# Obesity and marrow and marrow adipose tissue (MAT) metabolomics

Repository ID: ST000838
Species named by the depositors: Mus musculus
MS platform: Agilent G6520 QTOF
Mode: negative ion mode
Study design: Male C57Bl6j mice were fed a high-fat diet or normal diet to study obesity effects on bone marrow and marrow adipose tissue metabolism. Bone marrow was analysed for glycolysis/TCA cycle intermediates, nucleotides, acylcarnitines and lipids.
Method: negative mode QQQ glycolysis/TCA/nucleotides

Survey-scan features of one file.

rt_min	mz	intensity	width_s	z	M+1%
30.93	288.069	9.8e2	127	-	-
30.93	263.060	8.3e2	8	-	-
30.95	309.104	7.8e2	8	-	-
31.00	261.058	1.9e3	53	-	-
31.00	253.020	1.1e3	10	-	-
31.02	330.975	1.4e3	17	-	-
31.02	276.933	8.6e2	21	-	-
31.03	230.986	1.3e3	9	-	-
31.05	488.280	1.3e3	56	-	-
31.07	263.055	8.5e2	10	-	-
31.10	538.961	8.4e2	42	-	-
31.12	304.062	7.8e2	7	-	-
31.13	517.285	9.0e2	25	-	-
31.13	253.015	8.1e2	7	-	-
31.13	255.821	8.1e2	7	-	-
31.17	513.294	9.3e2	52	1	51
31.20	313.910	1.2e3	172	-	-
31.20	326.024	1.1e3	9	-	-
31.23	260.921	9.2e2	37	-	-
31.26	311.173	1.3e3	15	-	-
31.26	294.889	7.8e2	7	-	-
31.30	255.825	7.8e2	12	-	-
31.31	230.988	1.5e3	134	-	-
31.31	177.042	9.9e2	80	-	-
31.35	297.033	8.2e2	21	-	-
31.40	356.996	1.1e3	69	-	-
31.40	341.034	9.8e2	24	-	-
31.40	309.102	8.7e2	29	-	-
31.40	502.258	8.1e2	14	-	-
31.41	472.247	9.0e2	25	-	-
31.41	444.973	8.4e2	8	-	-
31.43	326.024	1.1e3	7	-	-
31.43	517.276	8.0e2	21	-	-
31.45	501.266	1.3e3	49	-	-
31.45	486.256	9.5e2	18	-	-
31.45	191.020	7.7e2	39	-	-
31.46	172.833	1.0e3	36	-	-
31.51	284.269	1.5e3	208	-	-
31.51	276.051	1.1e3	75	-	-
31.51	388.134	1.0e3	22	-	-
31.51	472.253	7.7e2	9	-	-
31.51	433.297	7.7e2	7	-	-
31.53	293.181	8.9e2	71	-	-
31.55	326.021	8.9e2	17	-	-
31.56	276.934	9.4e2	41	-	-
31.56	211.931	8.7e2	11	-	-
31.58	290.906	1.3e3	10	-	-
31.60	372.136	7.8e2	40	-	-
31.61	270.904	9.0e2	18	-	-
31.61	433.300	8.6e2	11	-	-
31.61	317.099	8.1e2	5	-	-
31.65	325.185	1.1e3	81	-	-
31.65	260.921	8.4e2	51	-	-
31.66	529.299	1.0e3	10	-	-
31.68	294.891	7.9e2	31	-	-
31.70	463.273	8.7e2	10	-	-
31.71	332.917	1.0e3	20	-	-
31.73	517.282	8.6e2	14	-	-
31.73	433.297	7.9e2	51	-	-
31.75	472.250	1.2e3	41	-	-
31.75	527.281	8.2e2	70	-	-
31.76	241.218	8.6e2	61	-	-
31.78	227.203	1.0e3	103	-	-
31.80	332.920	1.0e3	42	-	-
31.81	270.899	9.8e2	10	-	-
31.81	297.031	8.8e2	27	-	-
31.84	486.254	9.2e2	30	-	-
31.88	326.024	9.5e2	16	-	-
31.91	253.016	9.1e2	13	-	-
31.94	330.978	1.3e3	9	-	-
31.96	195.908	8.4e2	15	-	-
31.96	276.932	8.0e2	24	-	-
31.96	529.288	7.9e2	11	-	-
31.98	488.283	1.2e3	28	-	-
31.99	250.982	1.1e3	11	-	-
31.99	329.096	1.0e3	42	-	-
31.99	501.271	1.0e3	11	-	-
31.99	253.023	8.2e2	7	-	-
32.01	261.059	1.8e3	64	-	-
32.01	337.901	1.3e3	58	-	-
32.01	338.898	8.7e2	13	-	-
32.03	212.931	1.2e3	90	-	-
32.03	309.102	1.0e3	28	-	-
32.03	317.094	8.3e2	24	-	-
32.04	180.991	1.2e3	116	-	-
32.04	209.068	9.3e2	11	-	-
32.04	586.347	8.4e2	60	-	-
32.09	119.022	1.2e3	96	-	-
32.11	270.906	1.1e3	12	-	-
32.11	380.980	1.1e3	11	-	-
32.11	263.060	9.7e2	8	-	-
32.13	208.073	1.1e3	130	-	-
32.14	330.975	1.2e3	29	-	-
32.14	370.869	9.1e2	10	-	-
32.14	403.001	8.7e2	39	-	-
32.16	257.819	8.1e2	9	-	-
32.18	501.273	1.0e3	6	-	-
32.19	253.019	9.5e2	28	-	-
32.19	488.280	9.2e2	20	-	-
32.23	365.892	1.1e3	62	-	-
32.23	195.034	8.5e2	52	-	-
32.24	529.290	9.7e2	22	-	-
32.26	309.105	7.8e2	37	-	-
32.29	259.922	1.0e3	40	-	-
32.31	430.977	1.0e3	32	-	-
32.31	389.122	8.6e2	65	-	-
32.31	326.026	8.2e2	13	-	-
32.33	259.925	8.2e2	7	-	-
32.34	503.273	1.2e3	6	-	-
32.34	276.053	9.5e2	22	-	-
32.36	388.134	8.6e2	30	-	-
32.36	250.043	8.6e2	16	-	-
32.38	284.272	1.4e3	6	-	-
32.38	270.900	9.6e2	18	-	-
32.39	275.108	1.2e3	11	-	-
32.39	356.997	1.2e3	70	1	25
32.39	209.066	9.7e2	91	-	-
32.39	338.899	9.6e2	48	-	-
32.41	177.045	1.0e3	4	-	-
32.43	253.218	7.9e2	12	-	-
32.44	515.283	1.3e3	58	-	-
32.44	325.184	1.3e3	123	-	-
32.46	276.050	1.1e3	52	-	-
32.47	326.023	9.3e2	92	-	-
32.47	275.105	8.2e2	25	-	-
32.49	341.034	1.1e3	88	-	-
32.51	370.871	1.3e3	88	-	-
32.51	304.066	9.6e2	47	-	-
32.51	250.978	9.3e2	19	-	-
32.51	622.325	9.1e2	76	-	-
32.52	346.877	8.6e2	32	-	-
32.52	331.104	8.3e2	17	-	-
32.54	276.935	8.3e2	28	-	-
32.56	501.265	1.0e3	59	-	-
32.59	250.038	8.3e2	12	-	-
32.61	489.277	1.2e3	11	-	-
32.62	280.983	9.2e2	21	-	-
32.62	285.099	8.8e2	5	-	-
32.64	250.983	1.0e3	18	-	-
32.64	486.252	1.0e3	71	-	-
32.66	172.833	1.1e3	87	-	-
32.67	380.979	1.2e3	74	-	-
32.67	265.149	1.0e3	123	-	-
32.69	270.905	8.7e2	16	-	-
32.69	623.323	8.5e2	82	1	41
32.71	227.200	1.0e3	10	-	-
32.72	329.095	1.1e3	78	-	-
32.77	241.218	9.2e2	70	-	-
32.77	365.890	8.4e2	21	-	-
32.77	285.103	8.1e2	24	-	-
32.79	164.838	9.7e2	11	-	-
32.79	515.278	9.3e2	21	-	-
32.82	270.900	8.4e2	19	-	-
32.84	276.932	7.8e2	49	-	-
32.86	503.277	1.2e3	61	-	-
32.89	280.985	9.0e2	41	-	-
32.91	253.023	9.0e2	7	-	-
32.92	488.280	8.7e2	27	-	-
32.94	337.898	9.2e2	15	-	-
32.99	250.979	1.0e3	15	-	-
33.01	208.073	1.3e3	110	-	-
33.02	171.138	9.3e2	50	-	-
33.02	275.108	9.3e2	27	-	-
33.02	623.319	9.0e2	10	1	39
33.04	380.975	1.2e3	9	-	-
33.04	263.057	7.9e2	24	-	-
33.09	263.060	8.8e2	11	-	-
33.10	486.255	8.6e2	52	-	-
33.12	472.247	8.6e2	54	-	-
33.12	253.019	8.2e2	20	-	-
33.14	341.037	8.6e2	4	-	-
33.14	235.923	7.8e2	65	-	-
33.15	288.067	9.7e2	18	-	-
33.15	250.037	9.4e2	6	-	-
33.17	330.980	1.2e3	15	-	-
33.17	136.936	9.1e2	41	-	-
33.17	513.294	7.8e2	40	-	-
33.20	330.921	1.8e3	59	-	-
33.24	347.092	9.9e2	16	-	-
33.24	259.923	9.5e2	82	-	-
33.29	488.279	8.6e2	18	-	-
33.30	529.290	9.7e2	80	-	-
33.30	285.101	9.0e2	21	-	-
33.32	586.348	8.5e2	91	-	-
33.34	212.933	1.1e3	12	-	-
33.34	515.284	9.0e2	39	-	-
33.39	250.980	9.6e2	15	-	-
33.40	330.979	1.1e3	24	-	-
33.40	275.105	8.9e2	13	-	-
33.40	212.930	8.6e2	35	-	-
33.42	263.058	8.9e2	25	-	-
33.42	338.897	8.8e2	14	-	-
33.44	488.276	9.5e2	39	-	-
33.52	193.055	1.0e3	26	-	-
33.52	347.092	1.0e3	13	-	-
33.52	270.901	8.6e2	12	-	-
33.54	503.278	9.6e2	17	-	-
33.54	293.890	8.8e2	6	-	-
33.54	331.096	8.5e2	13	-	-
33.55	248.045	1.9e3	92	-	-
33.57	288.067	8.2e2	16	-	-
33.60	341.033	9.3e2	43	-	-
33.62	472.250	8.6e2	40	-	-
33.62	269.248	8.0e2	32	-	-
33.67	380.977	1.2e3	57	-	-
33.69	515.284	8.7e2	9	-	-
33.69	338.898	8.5e2	25	-	-
33.70	327.021	1.5e3	12	-	-
33.70	177.042	9.1e2	61	-	-
33.73	421.227	1.5e3	50	-	-
33.73	281.249	1.0e3	45	-	-
33.73	265.149	8.5e2	38	-	-
33.73	486.256	8.2e2	10	-	-
33.73	209.070	7.7e2	6	-	-
33.75	276.052	9.3e2	38	-	-
33.77	230.987	1.2e3	92	-	-
33.80	250.980	8.8e2	48	-	-
33.82	119.024	1.2e3	12	-	-
33.88	177.042	1.1e3	10	-	-
33.92	285.102	9.6e2	30	-	-
33.92	270.906	9.1e2	6	-	-
33.92	171.139	8.4e2	41	-	-
33.93	503.275	9.9e2	27	1	50
33.93	193.056	8.0e2	17	-	-
33.95	275.107	9.9e2	30	-	-
33.98	316.065	1.0e3	72	-	-
34.00	250.043	8.9e2	9	-	-
34.00	209.064	7.8e2	16	-	-
34.02	622.323	9.6e2	87	-	-
34.02	331.102	7.8e2	18	-	-
34.03	337.902	9.3e2	18	-	-
34.05	170.833	8.6e2	42	-	-
34.05	335.904	8.3e2	70	-	-
34.07	177.041	8.0e2	10	-	-
34.08	316.068	1.0e3	6	-	-
34.08	325.181	8.2e2	12	-	-
34.10	263.058	9.7e2	36	-	-
34.12	330.978	9.2e2	22	-	-
34.15	489.277	1.2e3	58	-	-
34.17	280.985	8.7e2	36	-	-
34.20	253.020	9.0e2	15	-	-
34.20	241.218	8.4e2	75	-	-
34.22	209.067	9.6e2	30	-	-
34.22	330.980	8.7e2	10	-	-
34.22	270.903	8.3e2	12	-	-
34.23	172.834	8.5e2	47	-	-
34.25	227.203	9.6e2	52	-	-
34.27	288.068	8.4e2	61	-	-
34.32	488.277	8.2e2	33	-	-
34.33	212.930	8.9e2	23	-	-
34.35	327.019	1.8e3	57	-	-
34.41	250.039	8.2e2	8	-	-
34.43	281.250	1.1e3	19	-	-
34.45	515.278	7.8e2	39	-	-
34.50	502.260	7.9e2	18	-	-
34.51	285.101	1.0e3	47	-	-
34.53	227.205	9.1e2	13	-	-
34.55	212.934	7.8e2	10	-	-
34.56	250.037	9.8e2	15	-	-
34.56	119.022	9.4e2	35	-	-
34.56	622.328	7.7e2	13	-	-
34.58	209.069	9.4e2	9	-	-
34.60	529.288	8.6e2	13	-	-
34.61	276.052	9.2e2	31	-	-
34.68	270.899	8.3e2	14	-	-
34.71	212.929	8.1e2	19	-	-
34.73	230.987	9.3e2	14	-	-
34.78	171.139	8.2e2	26	-	-
34.88	171.141	8.4e2	7	-	-
